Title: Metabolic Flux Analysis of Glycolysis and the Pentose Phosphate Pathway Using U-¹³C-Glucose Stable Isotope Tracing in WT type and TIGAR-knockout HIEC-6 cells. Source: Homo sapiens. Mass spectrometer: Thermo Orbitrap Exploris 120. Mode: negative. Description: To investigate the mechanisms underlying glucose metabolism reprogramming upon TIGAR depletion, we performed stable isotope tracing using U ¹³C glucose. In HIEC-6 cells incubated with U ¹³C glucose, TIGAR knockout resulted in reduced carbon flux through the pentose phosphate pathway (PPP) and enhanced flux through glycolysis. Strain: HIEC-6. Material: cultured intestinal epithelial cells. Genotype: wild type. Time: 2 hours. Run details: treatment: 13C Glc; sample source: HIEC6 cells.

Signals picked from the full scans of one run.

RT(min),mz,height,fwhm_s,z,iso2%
3.71,73.0295,4.0e5,2,-,-
3.71,784.7880,3.1e5,4,-,-
3.71,882.7649,2.2e5,3,1,59
3.71,744.8530,2.2e5,3,1,54
3.71,686.8110,4.4e5,4,1,49
3.71,75.0088,3.4e5,1,-,-
3.72,105.0378,9.2e5,7,-,-
3.72,123.0484,6.9e5,3,-,-
3.72,76.0396,2.8e5,6,-,-
3.72,136.0518,2.2e5,7,-,-
3.72,100.0306,2.0e5,7,-,-
3.72,118.0412,1.9e6,4,-,-
3.72,101.0244,1.5e6,7,1,8
3.72,143.0350,5.7e5,7,1,-
3.72,167.0657,5.1e5,3,-,-
3.72,588.8341,3.1e5,5,1,-
3.72,90.0188,2.4e5,8,-,-
3.72,786.7863,1.9e5,4,1,29
3.72,353.9482,1.8e5,4,-,-
3.72,179.0561,1.7e6,4,-,-
3.72,89.0429,1.2e6,4,-,-
3.72,185.0762,1.0e6,5,-,-
3.72,119.0350,9.7e5,2,-,-
3.72,161.0456,8.2e5,2,1,-
3.72,73.0295,5.1e5,2,1,-
3.72,131.0350,4.3e5,7,-,-
3.72,99.0088,2.3e5,3,-,-
3.72,125.0244,1.8e5,7,-,-
3.73,149.0551,3.1e5,4,-,-
3.73,75.0088,2.9e5,4,-,-
3.73,83.0138,2.7e5,4,-,-
3.74,130.0874,4.4e5,2,-,-
3.74,216.0990,2.8e5,4,1,-
3.74,273.1204,2.1e5,3,1,-
3.75,367.1053,5.3e5,3,-,-
3.75,307.0843,3.1e5,2,-,-
3.75,119.0170,2.1e5,2,-,-
3.75,221.0307,2.1e5,1,-,-
3.76,86.0070,3.5e5,1,-,-
3.76,116.9725,3.5e5,2,-,-
3.76,85.0043,4.9e5,5,-,-
3.76,165.8373,2.7e5,2,-,-
3.77,83.0251,2.0e5,5,-,-
3.77,148.0074,1.2e6,4,1,5
3.77,86.0070,4.7e5,2,-,-
3.77,163.8403,3.7e5,2,-,-
3.77,112.9856,1.9e5,2,-,-
3.77,86.0247,1.8e5,4,-,-
3.78,70.9835,4.5e5,2,-,-
3.78,191.9838,5.5e5,9,-,-
3.78,165.8373,4.9e5,1,-,-
3.78,212.0234,4.4e5,2,1,22
3.78,116.9725,4.4e5,1,-,-
3.79,92.9280,2.4e5,2,-,-
3.79,82.9541,2.0e5,8,-,-
3.79,98.9491,4.6e5,8,-,-
3.79,117.9287,2.6e5,5,-,-
3.80,118.9695,1.9e5,3,-,-
3.80,108.9020,2.3e5,3,-,-
3.81,194.9058,1.2e6,2,-,-
3.81,92.9280,3.1e5,1,-,-
3.81,211.0823,3.0e5,3,-,-
3.81,190.9860,1.9e5,15,-,-
3.82,92.0345,3.5e5,1,-,-
3.83,135.8948,3.8e5,2,-,-
3.83,167.8344,2.1e5,4,-,-
3.84,141.0169,1.7e6,4,-,-
3.84,92.9280,3.8e5,2,-,-
3.84,118.9695,2.3e5,4,-,-
3.84,116.9725,7.1e5,4,-,-
3.84,217.0030,5.7e5,18,-,-
3.84,210.9313,2.3e5,8,-,-
3.85,236.9713,1.2e6,16,-,-
3.85,94.9251,2.6e5,5,-,-
3.85,195.9058,2.2e5,5,-,-
3.85,132.9002,2.1e5,3,-,-
3.85,187.8847,2.0e5,5,-,-
3.85,170.8332,2.7e5,2,-,-
3.85,85.0043,2.2e5,1,-,-
3.86,194.9058,1.6e6,3,-,-
3.86,162.8425,2.8e5,7,-,-
3.86,164.8396,2.4e5,7,-,-
3.86,112.9225,2.5e5,3,-,-
3.87,295.0501,1.7e6,1,1,33
3.87,311.0241,9.1e5,2,-,-
3.87,223.0283,6.0e5,20,-,-
3.87,168.8362,4.0e5,2,-,-
3.87,313.0212,3.3e5,2,-,-
3.87,338.0431,3.3e5,2,-,-
3.87,160.9355,3.0e5,7,-,-
3.87,167.8344,1.6e6,1,-,-
3.87,322.0691,1.2e6,1,-,-
3.87,170.8332,6.9e5,2,-,-
3.87,132.9002,3.7e5,3,-,-
3.87,172.8301,3.6e5,2,-,-
3.87,236.9769,3.2e5,17,-,-
3.87,99.9258,2.0e5,3,-,-
3.88,335.0685,1.2e6,6,1,-
3.88,364.9644,3.1e5,2,-,-
3.88,144.8664,3.0e5,1,-,-
3.88,452.0069,2.3e5,2,-,-
3.88,595.1491,2.3e5,1,-,-
3.88,146.8634,1.9e5,1,-,-
3.88,331.9826,1.1e6,2,-,-
3.88,571.0841,4.9e5,2,-,-
3.88,370.9593,3.9e5,2,-,-
3.88,238.9688,2.1e5,17,-,-
3.88,500.1712,2.0e5,1,-,-
3.89,569.0877,1.5e6,2,-,-
3.89,89.0244,1.0e6,7,-,-
3.89,789.2006,8.3e5,2,-,-
3.89,757.2530,4.0e5,1,-,-
3.89,85.5790,3.8e5,1,-,-
3.89,283.2643,3.5e5,21,-,-
3.89,791.1996,2.3e5,1,-,-
3.89,235.9789,1.9e5,18,-,-
3.89,773.2267,9.3e5,3,1,-
3.90,236.8761,5.1e5,2,-,-
3.90,355.0276,4.6e5,5,-,-
3.90,132.0303,4.5e5,3,-,-
3.91,237.3059,6.3e5,2,-,-
3.91,240.0844,6.0e5,3,-,-
3.91,136.0072,5.6e5,2,-,-
3.91,606.8302,5.2e5,3,-,-
3.91,281.0983,4.9e5,2,-,-
3.91,531.1096,4.5e5,3,-,-
3.91,209.1548,4.0e5,5,-,-
3.91,237.3380,9.2e5,2,-,-
3.91,494.1925,5.7e5,2,-,-
3.91,85.0043,3.9e5,8,-,-
3.91,168.9894,3.6e5,9,-,-
3.92,354.0300,1.7e6,4,-,-
3.92,511.2191,1.6e6,2,-,-
3.92,353.0322,1.1e6,4,-,-
3.92,338.0207,9.4e5,2,-,-
3.92,236.8438,6.0e5,3,-,-
3.92,339.0130,5.0e5,4,-,-
3.92,411.1555,1.4e6,2,-,-
3.92,478.1892,7.7e5,3,-,-
3.92,335.0224,6.2e5,4,-,-
3.92,532.1077,6.1e5,5,-,-
3.93,272.9820,7.9e5,3,-,-
3.93,108.0294,7.4e5,5,-,-
3.94,447.1756,7.2e5,2,-,-
3.94,209.0771,6.9e5,2,-,-
3.94,255.2330,6.6e5,26,-,-
3.94,283.2643,3.4e5,3,-,-
3.94,165.0508,3.3e5,2,-,-
3.95,130.0874,6.5e5,8,-,-
3.95,757.2524,6.4e5,3,1,-
3.95,114.9493,4.6e5,3,-,-
3.95,85.5790,3.9e5,1,-,-
3.95,516.1455,3.0e5,1,-,-
3.95,330.9892,2.7e5,2,-,-
3.95,112.9225,2.5e5,3,-,-
3.95,1011.3238,2.5e5,1,-,-
3.95,774.2292,2.4e5,2,-,-
3.95,85.4682,2.1e5,1,-,-
3.95,253.1444,1.9e5,2,-,-
3.95,331.9827,1.1e6,2,-,-
3.95,567.0864,2.5e5,1,-,-
3.95,572.0776,2.4e5,1,-,-
3.95,92.0345,4.5e5,9,-,-
3.95,620.2341,2.9e5,2,-,-
3.95,366.9602,2.6e5,2,-,-
3.95,238.9688,2.6e5,3,-,-
3.95,392.9816,2.6e5,2,-,-
3.95,169.8315,2.4e5,2,-,-
3.95,364.9644,2.4e5,2,-,-
3.96,135.8948,1.1e6,4,-,-
3.96,216.8537,5.3e5,6,-,-
3.96,190.8592,4.4e5,2,-,-
3.96,144.8664,4.3e5,2,-,-
3.96,311.0240,4.0e5,2,-,-
3.96,159.9392,3.7e5,7,-,-
3.96,146.8634,3.0e5,2,-,-
3.96,192.8563,2.1e5,1,-,-
3.96,156.9447,2.0e5,2,-,-
3.96,164.8391,1.7e5,1,-,-
3.96,167.8344,1.8e6,2,-,-
3.96,170.8332,6.9e5,2,-,-
3.96,132.9002,5.2e5,4,-,-
3.96,168.8362,5.1e5,2,-,-
3.96,172.8301,3.0e5,2,-,-
3.96,162.8424,2.1e5,1,-,-
3.97,191.9838,6.2e5,10,-,-
3.97,436.0330,2.1e5,2,-,-
3.97,236.9713,1.3e6,4,-,-
3.97,201.0255,6.9e5,26,1,-
3.97,217.0030,6.0e5,4,-,-
3.97,98.9490,3.5e5,4,-,-
3.97,92.9280,3.4e5,1,-,-
3.97,99.9258,3.3e5,3,-,-
3.97,190.9859,2.8e5,3,-,-
3.97,94.9251,2.3e5,2,-,-
3.98,160.9355,1.6e6,1,-,-
3.98,117.9287,1.1e6,2,-,-
3.98,89.0244,9.3e5,2,-,-
3.98,114.9341,5.3e5,1,-,-
3.98,82.9541,2.8e5,3,-,-
